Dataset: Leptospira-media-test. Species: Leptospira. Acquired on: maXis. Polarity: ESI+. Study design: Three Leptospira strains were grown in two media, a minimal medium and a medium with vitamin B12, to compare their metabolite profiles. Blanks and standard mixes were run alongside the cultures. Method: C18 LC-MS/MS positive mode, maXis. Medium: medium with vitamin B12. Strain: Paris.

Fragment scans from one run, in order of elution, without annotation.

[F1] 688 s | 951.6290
mz,intensity
89.059,5
133.088,14
177.113,9
283.265,92
284.268,22
311.296,91
312.298,20
949.647,5
951.625,100

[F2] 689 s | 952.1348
mz,intensity
89.060,4
133.086,12
177.113,5
283.265,80
284.268,16
311.295,69
312.300,20
313.307,4
949.647,6
952.125,100

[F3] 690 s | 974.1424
mz,intensity
133.086,16
221.138,3
283.264,80
284.268,21
311.296,80
312.299,29
313.299,4
886.073,3
971.164,5
971.653,5
972.157,6
974.139,100

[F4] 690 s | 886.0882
mz,intensity
89.060,5
131.069,3
133.087,9
177.115,5
283.265,68
284.267,14
311.296,75
312.301,19
883.613,5
886.086,100

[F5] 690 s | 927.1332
mz,intensity
133.087,13
177.113,7
283.265,100
284.268,18
311.296,99
312.301,22
927.132,5

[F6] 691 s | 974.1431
mz,intensity
89.059,7
133.086,9
177.113,4
283.264,71
284.268,10
311.296,71
312.299,16
971.164,4
971.669,4
972.153,3
974.141,100

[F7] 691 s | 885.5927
mz,intensity
89.060,4
133.088,6
177.113,4
283.265,63
284.266,15
311.296,65
312.299,16
525.287,3
885.585,100

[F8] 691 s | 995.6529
mz,intensity
89.062,7
133.086,8
283.265,98
284.267,18
311.296,87
312.299,19
907.603,8
908.103,9
908.612,5
993.177,7
993.684,6
995.650,100

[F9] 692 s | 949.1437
mz,intensity
89.060,5
133.087,12
177.112,9
283.265,100
284.267,19
311.296,99
312.299,20
863.575,6
864.076,6
949.144,5

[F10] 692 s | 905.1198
mz,intensity
133.086,11
177.111,6
283.264,84
284.268,19
311.295,100
312.299,19

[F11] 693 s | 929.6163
mz,intensity
89.060,4
133.087,11
177.113,3
283.265,76
284.268,15
311.296,71
312.299,17
927.134,6
927.630,5
929.611,100

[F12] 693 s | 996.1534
mz,intensity
89.061,4
133.086,8
177.113,5
283.265,67
284.267,15
311.296,66
312.301,15
437.236,4
481.262,4
569.309,4
993.172,4
993.674,5
994.174,4
996.152,100

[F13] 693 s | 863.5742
mz,intensity
89.061,3
133.087,16
177.116,4
283.265,77
284.268,22
311.296,72
312.299,23
863.574,100

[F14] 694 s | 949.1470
mz,intensity
89.060,6
133.087,15
177.113,6
283.264,100
284.268,21
311.295,95
312.299,21
863.567,7
864.066,6

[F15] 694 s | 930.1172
mz,intensity
89.061,4
133.086,7
177.112,3
283.265,70
284.269,14
311.296,72
312.299,15
481.270,3
927.630,3
930.115,100

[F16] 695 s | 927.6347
mz,intensity
133.086,16
177.112,7
283.264,95
284.267,15
311.296,100
312.300,23

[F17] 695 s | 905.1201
mz,intensity
89.060,6
133.085,15
177.113,6
283.264,100
284.268,20
311.296,99
312.300,18
525.291,4

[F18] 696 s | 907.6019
mz,intensity
89.060,5
133.085,10
177.114,6
283.264,60
284.267,15
311.295,67
312.299,15
907.598,100

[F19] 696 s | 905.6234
mz,intensity
89.059,4
133.085,12
177.114,7
283.264,96
284.268,19
311.296,100
312.299,23
437.240,4

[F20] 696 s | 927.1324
mz,intensity
89.060,4
133.086,14
177.112,8
283.264,93
284.268,21
311.296,100
312.299,22
841.565,5

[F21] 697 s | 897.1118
mz,intensity
133.085,7
177.113,4
283.265,100
284.268,24
311.295,85
312.298,20
881.540,5
893.067,6
893.556,12
894.067,7
894.571,7

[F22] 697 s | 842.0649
mz,intensity
89.060,4
133.088,5
177.115,4
283.265,51
284.268,12
287.151,3
311.296,54
312.302,10
313.304,4
393.210,3
842.059,100

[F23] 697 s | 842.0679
mz,intensity
89.061,3
133.086,7
177.111,3
283.265,61
284.267,17
311.296,58
312.302,14
842.062,100

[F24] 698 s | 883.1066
mz,intensity
89.059,4
133.085,9
177.113,7
283.264,87
284.269,19
311.296,100
312.299,19

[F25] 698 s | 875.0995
mz,intensity
89.060,6
133.085,8
283.264,100
284.270,20
311.295,96
312.298,21
871.048,5
871.551,17
872.052,9
872.552,9

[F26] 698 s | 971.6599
mz,intensity
89.059,6
133.087,19
177.113,8
283.264,100
284.269,21
311.296,100
312.299,16
525.291,5
569.319,8
885.589,10
886.087,12
886.598,6

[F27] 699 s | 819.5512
mz,intensity
131.073,4
283.264,49
284.265,9
311.296,51
312.300,14
331.173,3
819.545,100

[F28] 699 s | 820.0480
mz,intensity
89.062,3
133.084,6
177.114,3
199.099,4
239.242,3
267.271,3
283.265,59
284.267,14
309.283,3
311.297,62
312.299,12
313.301,3
331.171,3
437.239,3
820.048,100

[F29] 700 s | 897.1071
mz,intensity
89.061,5
133.087,9
177.118,4
283.265,100
284.269,20
311.295,93
312.298,22
481.266,5
820.052,6
881.542,4
893.057,5
893.566,14
894.059,9

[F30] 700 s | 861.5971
mz,intensity
89.062,4
133.086,15
239.240,5
283.264,100
284.267,27
287.150,4
311.296,94
312.299,21
481.264,4

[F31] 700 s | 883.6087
mz,intensity
133.087,8
177.113,5
283.264,91
284.267,14
311.296,100
312.300,13
481.264,4
798.040,5

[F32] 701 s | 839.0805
mz,intensity
133.086,16
177.113,6
239.241,5
283.266,100
284.267,17
311.295,84
312.299,20
313.308,4
419.232,4
437.234,5
527.394,5

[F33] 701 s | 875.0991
mz,intensity
133.086,13
283.265,88
284.265,15
311.297,100
312.301,18
313.303,6
481.268,5
797.531,4
859.032,5
860.034,4
871.059,8
871.549,9
872.055,13
872.579,8
873.078,5

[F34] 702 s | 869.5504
mz,intensity
89.061,6
133.084,8
251.045,7
283.265,89
284.267,17
295.067,8
311.296,96
312.298,12
339.098,5
341.095,5
383.124,5
427.147,5
471.172,5
826.526,5
842.055,10
847.549,5
865.088,6
865.577,18
866.082,14
869.550,100

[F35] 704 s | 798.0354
mz,intensity
115.964,3
283.265,32
284.263,5
285.274,4
311.295,40
312.298,7
313.301,4
794.489,3
798.033,100

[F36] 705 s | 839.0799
mz,intensity
133.088,14
177.112,6
283.265,100
284.266,24
311.295,100
312.301,20
481.259,6
753.504,5
754.014,5
754.512,4

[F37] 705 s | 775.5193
mz,intensity
133.087,5
283.262,28
284.268,7
311.295,34
312.303,8
775.520,100

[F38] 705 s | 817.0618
mz,intensity
133.085,15
133.977,5
239.237,5
283.265,76
284.266,19
305.161,5
311.297,100
312.296,18
349.187,5
437.232,4
483.367,7
731.495,4
815.523,5

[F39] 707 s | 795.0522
mz,intensity
133.087,17
283.263,97
284.269,32
311.296,100
312.297,18
437.237,25
793.489,34

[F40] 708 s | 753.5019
mz,intensity
117.962,5
283.267,16
311.293,14
750.498,6
753.507,100

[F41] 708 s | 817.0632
mz,intensity
133.085,15
239.234,8
283.264,100
284.273,15
311.295,61
312.301,10
481.266,8
731.493,7
732.003,7
814.536,19
815.042,18
815.529,11

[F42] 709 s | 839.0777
mz,intensity
89.061,9
177.110,9
283.263,86
284.271,18
311.296,100
312.294,15
481.261,11
753.499,12
754.006,17
754.499,9
839.084,7
